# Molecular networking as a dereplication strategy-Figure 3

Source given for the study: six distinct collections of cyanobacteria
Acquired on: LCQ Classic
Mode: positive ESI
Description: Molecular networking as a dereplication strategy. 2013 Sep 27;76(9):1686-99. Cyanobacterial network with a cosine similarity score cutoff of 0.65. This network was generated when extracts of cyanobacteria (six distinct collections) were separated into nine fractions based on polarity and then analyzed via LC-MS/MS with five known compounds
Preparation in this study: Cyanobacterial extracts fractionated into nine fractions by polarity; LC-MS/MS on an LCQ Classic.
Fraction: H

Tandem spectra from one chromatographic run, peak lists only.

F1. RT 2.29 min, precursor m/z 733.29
```text
{701.29, 100}
{507.07, 31}
{321.97, 17}
{493.18, 5}
```

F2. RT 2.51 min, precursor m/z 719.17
```text
{687.28, 100}
{493.05, 42}
{322.05, 26}
```

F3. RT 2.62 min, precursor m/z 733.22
```text
{701.29, 100}
{507.03, 36}
{321.98, 27}
{493.06, 7}
{683.10, 4}
```

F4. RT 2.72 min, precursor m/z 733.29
```text
{701.30, 100}
{507.08, 42}
{322.05, 20}
{493.11, 5}
```

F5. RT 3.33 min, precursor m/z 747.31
```text
{715.31, 100}
{507.10, 38}
{322.00, 21}
```

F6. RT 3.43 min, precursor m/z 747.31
```text
{715.30, 100}
{507.11, 34}
{322.03, 18}
```

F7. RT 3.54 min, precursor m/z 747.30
```text
{715.27, 100}
{507.12, 39}
{322.02, 20}
{697.14, 4}
```

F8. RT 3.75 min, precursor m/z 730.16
```text
{587.07, 100}
{369.02, 20}
{472.19, 12}
{601.06, 11}
{383.00, 6}
{473.10, 5}
```

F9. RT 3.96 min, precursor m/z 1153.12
```text
{1067.51, 100}
{1068.50, 55}
{937.93, 46}
{504.24, 22}
```

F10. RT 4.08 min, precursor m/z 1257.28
```text
{1172.45, 100}
{1225.53, 97}
{1257.59, 18}
{747.02, 17}
{978.01, 16}
{777.30, 11}
{1140.66, 5}
```

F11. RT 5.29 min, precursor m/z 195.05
```text
{137.87, 100}
{132.82, 12}
{195.02, 12}
{88.72, 10}
{138.85, 9}
{176.71, 9}
{150.79, 8}
```

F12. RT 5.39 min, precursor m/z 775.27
```text
{743.26, 100}
{549.09, 38}
{364.03, 27}
```
